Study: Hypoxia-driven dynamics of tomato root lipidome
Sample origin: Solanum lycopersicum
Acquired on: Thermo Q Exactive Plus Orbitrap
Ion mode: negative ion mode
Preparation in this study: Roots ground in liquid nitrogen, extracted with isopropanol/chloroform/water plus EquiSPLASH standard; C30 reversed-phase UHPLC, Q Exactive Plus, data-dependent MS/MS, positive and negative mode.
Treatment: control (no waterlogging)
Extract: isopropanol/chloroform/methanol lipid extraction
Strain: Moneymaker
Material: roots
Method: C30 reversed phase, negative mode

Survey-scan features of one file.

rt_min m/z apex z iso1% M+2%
24.99 111.0074 5.4e4 - - -
25.01 134.8934 5.0e5 - - -
25.01 160.9728 3.3e5 - - -
25.01 117.9178 3.3e5 - - -
25.01 200.8582 2.7e5 - - -
25.01 130.9278 2.0e5 - - -
25.01 145.9301 1.9e5 - - -
25.01 210.9159 1.3e5 - - -
25.01 180.9724 1.2e5 - - -
25.01 336.8558 1.2e5 - - -
25.01 157.8999 1.1e5 - - -
25.01 113.0247 1.0e5 - - -
25.01 197.9625 8.8e4 - - -
25.01 927.7295 8.5e4 1 63 -
25.01 335.8561 8.0e4 - - -
25.01 251.8852 7.8e4 - - -
25.01 257.9085 7.3e4 - - -
25.01 160.9901 7.2e4 - - -
25.01 287.8662 7.1e4 - - -
25.01 280.8985 7.0e4 - - -
25.01 483.1958 6.5e4 1 32 -
25.01 158.8922 6.5e4 - - -
25.01 314.7661 6.2e4 - - -
25.01 170.8324 6.2e4 - - -
25.01 332.8554 5.9e4 - - -
25.01 178.8825 5.4e4 - - -
25.01 329.9018 5.4e4 - - -
25.04 437.2058 2.8e5 - - -
25.04 112.9444 2.1e5 - - -
25.04 216.8792 2.0e5 - - -
25.04 160.9174 1.9e5 - - -
25.04 160.8917 1.3e5 - - -
25.04 184.8890 1.0e5 - - -
25.04 248.8494 5.6e4 - - -
25.04 115.9405 5.5e4 - - -
25.07 220.8771 2.8e5 - - -
25.07 194.8776 6.2e4 - - -
25.07 163.8394 5.0e4 - - -
25.09 212.8491 1.2e5 - - -
25.09 209.8493 9.1e4 - - -
25.12 210.8483 7.3e4 - - -
25.12 211.8498 5.3e4 - - -
25.15 721.4636 8.3e4 - - -
25.15 127.0387 7.0e4 - - -
25.15 523.5097 5.1e4 - - -
25.20 752.6778 1.6e5 1 51 -
25.23 885.6829 4.6e5 1 57 18
25.23 148.9379 9.1e4 - - -
25.23 842.6643 6.6e4 - - -
25.29 859.6673 1.6e5 1 64 -
25.29 239.0595 1.1e5 - - -
25.29 313.0787 9.7e4 - - -
25.29 165.0399 7.9e4 - - -
25.29 223.0280 5.5e4 - - -
25.32 235.0848 2.3e5 - - -
25.32 113.0245 1.2e5 - - -
25.32 157.9000 1.1e5 - - -
25.32 222.0305 7.7e4 - - -
25.32 112.9964 6.1e4 - - -
25.35 112.9454 2.2e5 - - -
25.35 213.9102 1.9e5 - - -
25.35 115.8784 5.4e4 - - -
25.35 329.9018 5.3e4 - - -
25.38 113.9249 4.6e5 - - -
25.38 112.9801 2.8e5 - - -
25.38 112.9875 2.0e5 - - -
25.38 200.8582 2.0e5 - - -
25.38 740.6775 1.2e5 1 51 -
25.38 119.9231 8.9e4 - - -
25.38 170.8324 8.1e4 - - -
25.38 158.9679 7.5e4 - - -
25.40 100.9246 3.0e5 - - -
25.40 644.1811 9.6e4 - - -
25.40 333.8560 9.1e4 - - -
25.40 438.2093 9.0e4 - - -
25.40 199.8504 7.0e4 - - -
25.40 583.1362 6.5e4 1 46 -
25.40 335.8562 5.7e4 - - -
25.40 112.9920 4.9e4 - - -
25.43 114.9885 1.9e5 - - -
25.43 112.9720 6.0e4 - - -
25.43 172.8293 5.4e4 - - -
25.46 134.8934 5.0e5 - - -
25.46 336.8558 1.2e5 - - -
25.46 330.8569 7.7e4 - - -
25.48 437.2059 2.7e5 - - -
25.48 334.8548 9.2e4 - - -
25.48 552.2021 8.6e4 - - -
25.48 537.5254 6.1e4 1 42 -
25.48 163.8393 5.9e4 - - -
25.48 101.9400 5.6e4 - - -
25.48 165.8364 5.6e4 - - -
25.48 190.8587 5.3e4 - - -
25.51 102.9305 1.0e5 - - -
25.51 116.9221 5.7e4 - - -
25.54 248.9604 5.0e5 - - -
25.54 113.9249 4.4e5 - - -
25.54 258.9008 3.2e5 - - -
25.54 112.9803 3.0e5 - - -
25.54 112.9440 1.7e5 - - -
